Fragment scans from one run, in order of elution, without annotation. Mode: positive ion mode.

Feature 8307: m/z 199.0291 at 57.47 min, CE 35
# Product m/z,int
66.913,0.049
69.026,0.115
70.966,0.028
72.052,0.058
79.046,0.071
80.975,0.110
83.040,0.262
84.000,0.042
85.070,0.036
85.980,0.051
93.034,0.116
95.093,0.136
96.097,0.027
97.010,0.258
98.120,0.038
99.975,0.115
107.030,0.159
110.969,0.155
114.072,0.083
120.985,0.153
124.103,0.033
125.045,0.056
128.013,0.085
135.099,0.035
157.979,1.000
163.018,0.042
180.076,0.053
181.100,0.091

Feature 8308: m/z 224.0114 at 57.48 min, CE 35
# Product m/z,int
152.024,0.036
153.113,0.117
163.898,0.021
182.921,1.000
196.150,0.029
200.853,0.053
206.263,0.053
207.144,0.120
208.105,0.170
210.074,0.021

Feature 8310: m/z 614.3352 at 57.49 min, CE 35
# Product m/z,int
226.052,0.176
242.939,0.197
287.052,0.241
323.239,0.175
405.386,0.062
413.204,0.079
459.063,0.059
480.297,0.040
496.587,0.358
507.157,0.115
509.426,0.168
510.278,0.219
526.522,0.314
540.030,0.274
545.454,0.156
555.752,0.062
559.675,0.079
566.247,0.115
567.790,0.223
570.714,0.272
572.736,0.780
578.113,0.207
579.182,0.308
586.996,0.057
595.368,0.801
596.356,1.000
597.542,0.487
604.595,0.235

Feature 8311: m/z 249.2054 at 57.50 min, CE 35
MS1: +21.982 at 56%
# Product m/z,int
100.878,0.043
117.040,0.115
165.065,0.022
172.940,1.000
174.966,0.057
189.085,0.020
193.222,0.048
203.132,0.025
207.253,0.051
207.953,0.050
221.213,0.025
231.111,0.116

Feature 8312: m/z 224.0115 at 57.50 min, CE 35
# Product m/z,int
152.068,0.052
153.098,0.067
182.900,1.000
200.916,0.081
203.094,0.022
205.124,0.033
205.995,0.038
207.088,0.205
208.118,0.171

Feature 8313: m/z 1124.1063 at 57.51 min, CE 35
# Product m/z,int
555.587,0.414
961.384,1.000
971.066,0.651
989.968,0.233
991.022,0.984
992.167,0.577

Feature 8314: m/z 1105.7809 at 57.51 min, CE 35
# Product m/z,int
767.402,0.163
989.734,1.000
1017.474,0.279
1067.794,0.249
1087.473,0.137
1093.559,0.542

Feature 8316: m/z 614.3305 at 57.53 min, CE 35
# Product m/z,int
195.948,0.145
213.131,0.107
231.079,0.103
245.180,0.342
250.076,0.318
267.275,0.098
310.133,0.083
385.372,0.195
415.490,0.083
463.115,0.144
483.101,0.221
489.239,0.148
492.374,0.062
498.139,0.241
510.187,0.140
516.338,0.057
525.233,0.125
540.812,0.181
551.915,0.197
567.626,0.521
570.568,0.303
577.977,0.165
578.842,0.078
590.350,0.114
596.020,0.494
596.900,0.538
597.769,1.000
598.962,0.292

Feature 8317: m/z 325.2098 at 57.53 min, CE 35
# Product m/z,int
213.053,0.022
268.195,0.722
269.162,1.000
307.200,0.102

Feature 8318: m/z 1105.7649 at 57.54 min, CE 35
# Product m/z,int
665.713,0.203
999.242,0.496
1069.111,1.000
1070.170,0.386

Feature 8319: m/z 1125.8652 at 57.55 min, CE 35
# Product m/z,int
988.971,0.339
995.491,1.000
1065.750,0.402
1107.611,0.501

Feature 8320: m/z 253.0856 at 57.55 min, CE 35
# Product m/z,int
109.140,0.116
123.046,0.135
137.138,0.077
147.083,0.178
150.946,0.623
159.175,0.110
161.195,0.141
171.065,0.138
175.087,0.339
176.833,0.173
179.024,0.116
184.956,0.080
193.097,0.220
195.027,0.408
197.143,0.362
206.978,0.180
208.955,0.186
211.223,0.357
212.241,0.120
217.131,0.225
223.988,0.086
225.102,0.550
229.057,0.080
235.069,1.000
235.918,0.150
237.144,0.130
238.122,0.082
251.038,0.100

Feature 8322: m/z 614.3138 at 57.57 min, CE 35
# Product m/z,int
179.069,0.079
285.132,0.104
349.232,0.065
436.113,0.076
441.485,0.143
447.016,0.053
459.341,0.067
487.797,0.040
519.982,0.112
525.649,0.103
526.613,0.093
527.374,0.297
540.257,0.060
554.756,0.077
558.829,0.043
568.267,0.339
569.114,0.251
572.693,0.129
576.245,0.130
577.498,0.144
580.372,0.155
582.327,0.048
585.530,0.059
590.690,0.070
594.910,0.175
596.085,1.000
597.165,0.383
604.556,0.196

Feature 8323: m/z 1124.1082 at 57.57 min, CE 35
# Product m/z,int
625.962,0.966
881.009,0.348
943.574,0.775
964.194,0.472
990.357,1.000
1047.734,0.372
1099.602,0.653
1106.301,0.579
1116.051,0.344

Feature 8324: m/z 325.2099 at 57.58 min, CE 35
# Product m/z,int
212.087,0.033
213.087,0.035
268.223,0.931
269.270,1.000
284.106,0.021
307.241,0.090

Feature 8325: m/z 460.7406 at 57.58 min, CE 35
# Product m/z,int
177.016,0.064
219.933,0.108
291.320,0.070
307.040,0.091
310.296,0.311
345.332,0.057
346.063,0.107
373.081,0.060
380.343,0.069
382.231,0.086
387.274,0.088
389.375,0.065
397.197,0.121
399.228,0.084
404.112,0.091
414.369,0.536
415.346,0.295
416.106,0.084
419.227,1.000
424.650,0.112
425.351,0.062
433.078,0.262
439.219,0.075
441.806,0.339
443.385,0.235
444.769,0.171
451.749,0.184
452.770,0.167

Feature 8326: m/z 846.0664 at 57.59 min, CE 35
# Product m/z,int
241.055,0.225
581.069,0.119
692.394,0.182
715.130,0.188
738.608,0.418
776.797,0.157
789.012,0.151
802.305,0.257
804.385,0.508
809.756,1.000
810.382,0.087
817.994,0.281
826.273,0.230
827.319,0.151
828.165,0.562
836.709,0.367

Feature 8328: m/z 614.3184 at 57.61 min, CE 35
# Product m/z,int
221.157,0.061
225.274,0.147
240.045,0.085
309.285,0.077
311.969,0.082
327.276,0.092
343.257,0.128
353.253,0.058
381.108,0.202
401.427,0.282
485.309,0.168
498.311,0.182
509.237,0.261
509.994,0.059
548.769,0.100
555.440,0.131
568.264,0.989
570.727,0.052
573.065,0.164
575.565,0.112
578.086,0.319
579.013,0.119
591.874,0.171
595.577,0.137
596.340,1.000
597.298,0.176
603.433,0.503
605.936,0.192

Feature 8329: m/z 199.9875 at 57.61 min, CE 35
# Product m/z,int
158.852,1.000

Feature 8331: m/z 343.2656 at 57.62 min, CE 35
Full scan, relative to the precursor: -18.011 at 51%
# Product m/z,int
243.260,0.022
247.238,0.027
301.813,0.059
307.350,0.047
325.291,1.000

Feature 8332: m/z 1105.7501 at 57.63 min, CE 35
# Product m/z,int
830.386,0.720
1068.755,0.540
1075.886,0.977
1087.595,1.000
1088.400,0.369

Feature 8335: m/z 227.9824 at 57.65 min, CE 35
# Product m/z,int
165.976,0.022
184.209,0.024
186.888,1.000
193.197,0.020
209.228,0.025
210.143,0.118

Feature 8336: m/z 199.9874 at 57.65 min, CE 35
# Product m/z,int
158.850,1.000

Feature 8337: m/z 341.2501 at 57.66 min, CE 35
# Product m/z,int
133.064,0.023
135.137,0.051
147.001,0.022
151.085,0.021
175.071,0.022
245.203,0.031
296.822,0.036
300.039,0.026
312.374,0.067
323.231,1.000

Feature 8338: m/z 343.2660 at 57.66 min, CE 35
# Product m/z,int
296.331,0.023
297.057,0.021
301.939,0.024
307.347,0.043
314.392,0.260
325.324,1.000

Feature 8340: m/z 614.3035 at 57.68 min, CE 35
# Product m/z,int
200.948,0.092
324.124,0.160
352.898,0.093
358.074,0.187
374.804,0.265
444.748,0.071
452.888,0.266
464.184,0.151
485.046,0.078
501.241,0.125
509.806,0.113
514.525,0.085
529.783,0.084
538.240,0.222
540.358,0.225
554.128,0.084
565.625,0.452
567.964,0.336
571.113,0.368
576.656,0.096
578.231,0.125
587.846,0.193
594.273,0.138
596.116,1.000
597.206,0.094
602.836,0.272
604.835,0.585
612.789,0.077

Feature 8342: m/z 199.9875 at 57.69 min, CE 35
# Product m/z,int
82.991,0.023
158.922,1.000

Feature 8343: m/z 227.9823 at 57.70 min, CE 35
# Product m/z,int
172.071,0.022
186.892,1.000
207.144,0.023
210.105,0.080

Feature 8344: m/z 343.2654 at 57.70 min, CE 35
# Product m/z,int
130.987,0.037
137.103,0.037
150.968,0.028
157.203,0.040
161.154,0.027
198.863,0.026
210.877,0.033
214.991,0.021
225.208,0.050
260.131,0.024
263.199,0.022
264.826,0.023
285.328,0.038
288.990,0.054
297.291,0.046
300.296,0.031
302.003,0.201
307.376,0.142
308.325,0.035
311.124,0.034
314.391,1.000
322.690,0.035
326.291,0.027

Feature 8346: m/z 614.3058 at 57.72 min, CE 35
# Product m/z,int
322.319,0.339
349.141,0.188
357.076,0.358
401.166,0.365
462.097,0.189
463.079,0.224
465.945,0.210
472.092,0.291
476.177,0.250
487.929,0.225
501.767,0.293
517.704,0.226
519.200,0.620
551.044,0.371
552.539,0.194
555.301,0.261
559.670,0.672
567.767,1.000
569.208,0.293
571.644,0.476
577.644,0.372
578.735,0.261
588.867,0.193
595.776,0.874
596.445,0.546
599.987,0.311
609.838,0.202
610.656,0.831

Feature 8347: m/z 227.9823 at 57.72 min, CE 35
# Product m/z,int
186.992,1.000
210.208,0.062

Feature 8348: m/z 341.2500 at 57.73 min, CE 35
# Product m/z,int
108.979,0.035
121.035,0.021
135.104,0.041
136.922,0.022
149.024,0.023
160.993,0.025
186.960,0.022
231.280,0.022
247.070,0.042
265.108,0.022
299.320,0.022
305.201,0.053
312.256,0.090
323.338,1.000

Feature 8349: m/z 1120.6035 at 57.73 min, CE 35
# Product m/z,int
869.760,0.320
990.211,0.111
1016.569,0.608
1089.677,1.000
1103.154,0.608
1106.352,0.148

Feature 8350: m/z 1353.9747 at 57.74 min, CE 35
# Product m/z,int
1317.545,1.000
1327.401,0.518
1346.420,0.578

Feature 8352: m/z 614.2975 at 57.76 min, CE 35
# Product m/z,int
265.026,0.082
289.138,0.138
329.258,0.154
460.527,0.143
479.509,0.110
489.385,0.333
505.129,0.083
517.815,0.245
524.119,0.292
526.268,0.130
549.894,0.084
554.807,0.314
557.256,0.105
567.689,0.662
570.199,0.533
572.639,0.389
573.620,0.584
576.323,0.158
577.690,0.166
578.336,0.297
579.475,0.363
587.345,0.130
589.421,0.124
595.765,1.000
596.418,0.756
597.117,0.254
598.519,0.144
599.837,0.134

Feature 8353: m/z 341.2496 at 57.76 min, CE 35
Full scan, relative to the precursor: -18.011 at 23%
# Product m/z,int
135.121,0.052
147.059,0.021
149.086,0.031
165.154,0.023
299.334,0.039
300.078,0.032
305.303,0.038
312.311,0.048
313.288,0.030
322.336,0.043
323.276,1.000

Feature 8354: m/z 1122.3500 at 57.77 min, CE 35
# Product m/z,int
443.273,0.027
655.143,0.023
666.231,0.027
673.996,0.034
678.337,0.023
778.210,0.202
780.203,0.025
790.303,0.099
808.475,0.020
859.532,0.025
878.166,0.212
879.213,0.180
890.146,0.484
891.212,0.057
970.248,0.093
990.117,1.000
991.375,0.200
1034.363,0.023
1103.679,0.039
1106.684,0.034

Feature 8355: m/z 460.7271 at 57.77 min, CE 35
# Product m/z,int
204.233,0.055
231.974,0.048
265.105,0.063
289.341,0.043
305.292,0.057
317.225,0.045
330.129,0.083
336.362,0.051
342.897,0.058
344.951,0.053
352.948,0.037
363.185,0.075
367.373,0.039
386.675,0.070
389.359,0.209
397.307,0.142
397.988,0.043
399.026,0.037
414.131,0.257
415.008,0.117
419.263,0.566
424.400,0.080
425.126,0.046
437.086,0.117
440.089,0.127
442.281,1.000
443.419,0.595
451.672,0.039

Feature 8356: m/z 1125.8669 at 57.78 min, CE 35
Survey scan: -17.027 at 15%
# Product m/z,int
397.047,0.216
894.313,0.349
994.320,1.000
1078.613,0.437
1099.004,0.501
1100.606,0.397
1107.544,0.259

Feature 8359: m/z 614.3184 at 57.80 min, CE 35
# Product m/z,int
211.977,0.059
231.013,0.226
271.949,0.102
283.182,0.158
368.321,0.333
415.182,0.198
418.093,0.065
461.774,0.058
470.332,0.157
492.394,0.107
497.383,0.153
505.487,0.055
509.674,0.066
517.252,0.250
523.657,0.136
538.287,0.059
554.734,0.062
557.114,0.098
567.796,0.396
569.766,0.080
570.723,0.406
578.326,0.291
579.099,0.125
586.698,0.340
595.911,1.000
597.227,0.462
604.839,0.741
605.693,0.449

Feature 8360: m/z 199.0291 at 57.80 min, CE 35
# Product m/z,int
66.976,0.048
68.979,0.110
71.018,0.035
71.951,0.042
79.066,0.064
80.945,0.171
83.060,0.256
84.051,0.035
85.021,0.025
86.059,0.062
93.053,0.110
95.000,0.127
96.880,0.290
97.971,0.031
100.093,0.080
106.989,0.131
111.147,0.101
114.075,0.089
121.064,0.177
122.035,0.027
125.131,0.062
128.116,0.070
135.116,0.047
139.109,0.032
157.884,1.000
163.196,0.050
171.102,0.029
181.104,0.077

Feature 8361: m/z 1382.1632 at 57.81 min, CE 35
# Product m/z,int
677.007,1.000
1193.606,0.255

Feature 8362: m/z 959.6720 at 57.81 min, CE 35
# Product m/z,int
325.252,0.279
540.542,0.256
725.200,0.534
830.195,0.553
868.860,0.134
877.249,0.509
902.436,0.389
915.729,0.243
919.250,1.000
921.451,0.244
929.898,0.436
933.625,0.509
940.022,0.265
941.633,0.922
942.623,0.158

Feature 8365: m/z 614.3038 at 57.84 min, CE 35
# Product m/z,int
257.290,0.162
266.151,0.036
300.733,0.041
335.382,0.088
367.321,0.060
371.381,0.045
443.740,0.084
447.473,0.048
462.961,0.061
486.963,0.041
494.815,0.060
498.124,0.092
521.234,0.041
523.906,0.083
537.667,0.224
540.242,0.071
557.558,0.050
558.810,0.039
567.988,0.115
568.736,0.108
571.184,0.065
572.903,0.074
576.826,0.044
579.447,0.061
591.749,0.434
596.199,1.000
604.548,0.169
605.271,0.180

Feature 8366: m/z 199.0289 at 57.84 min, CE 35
# Product m/z,int
66.982,0.064
69.040,0.161
72.070,0.062
78.965,0.074
80.904,0.178
83.036,0.337
84.908,0.036
86.011,0.076
93.021,0.139
95.023,0.171
96.123,0.040
96.984,0.325
100.076,0.115
107.016,0.206
107.989,0.043
110.135,0.034
111.104,0.159
114.009,0.116
121.020,0.188
125.023,0.083
128.086,0.082
135.012,0.033
139.071,0.038
156.193,0.034
157.929,1.000
163.020,0.052
180.138,0.049
181.069,0.079

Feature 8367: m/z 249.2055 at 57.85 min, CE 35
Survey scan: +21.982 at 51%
# Product m/z,int
101.051,0.044
115.065,0.182
117.009,0.148
132.959,0.029
159.071,0.032
172.938,1.000
175.018,0.099
193.123,0.052
203.049,0.025
207.236,0.036
208.158,0.049
231.285,0.120

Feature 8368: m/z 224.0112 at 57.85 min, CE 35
# Product m/z,int
152.021,0.054
153.068,0.051
182.910,1.000
200.867,0.072
205.194,0.046
206.198,0.048
207.041,0.194
208.122,0.116
209.019,0.031

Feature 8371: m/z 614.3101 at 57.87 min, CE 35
# Product m/z,int
258.971,0.676
347.165,0.168
360.248,0.342
402.375,0.473
404.141,0.537
409.263,0.571
418.740,0.215
455.108,0.359
463.096,0.221
464.349,0.545
509.756,0.425
516.729,0.314
517.823,0.238
520.026,0.182
525.272,0.462
531.043,0.235
534.844,0.641
556.751,0.540
567.825,0.297
568.770,0.925
573.102,0.628
577.841,0.354
585.894,0.875
591.241,0.373
595.942,0.891
597.197,1.000
604.621,0.950
605.865,0.262

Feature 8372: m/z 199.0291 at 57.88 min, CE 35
# Product m/z,int
66.948,0.051
68.959,0.163
71.101,0.029
72.017,0.062
78.977,0.084
81.013,0.161
82.998,0.285
84.931,0.030
86.017,0.046
92.964,0.125
95.037,0.159
95.961,0.044
97.012,0.283
100.124,0.099
107.009,0.175
109.029,0.038
111.028,0.125
114.087,0.074
121.093,0.207
125.015,0.068
128.094,0.070
135.016,0.041
139.045,0.030
156.035,0.035
157.979,1.000
163.174,0.063
179.995,0.047
181.125,0.119

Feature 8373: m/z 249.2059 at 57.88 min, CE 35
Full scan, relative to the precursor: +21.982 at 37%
# Product m/z,int
101.010,0.075
108.960,0.034
114.957,0.325
116.949,0.174
172.954,1.000
175.009,0.168
189.181,0.035
191.038,0.045
193.047,0.047
203.160,0.051
208.003,0.084
221.103,0.038
231.066,0.127

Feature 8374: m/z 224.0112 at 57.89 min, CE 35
# Product m/z,int
153.140,0.057
165.135,0.028
179.983,0.021
182.980,1.000
200.871,0.064
205.204,0.072
207.154,0.213
208.156,0.222
210.094,0.033

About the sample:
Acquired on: LTQ-FT (Thermo Fisher Scientific)
Run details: blank or medium control
Study: LC-MS analysis of parsley
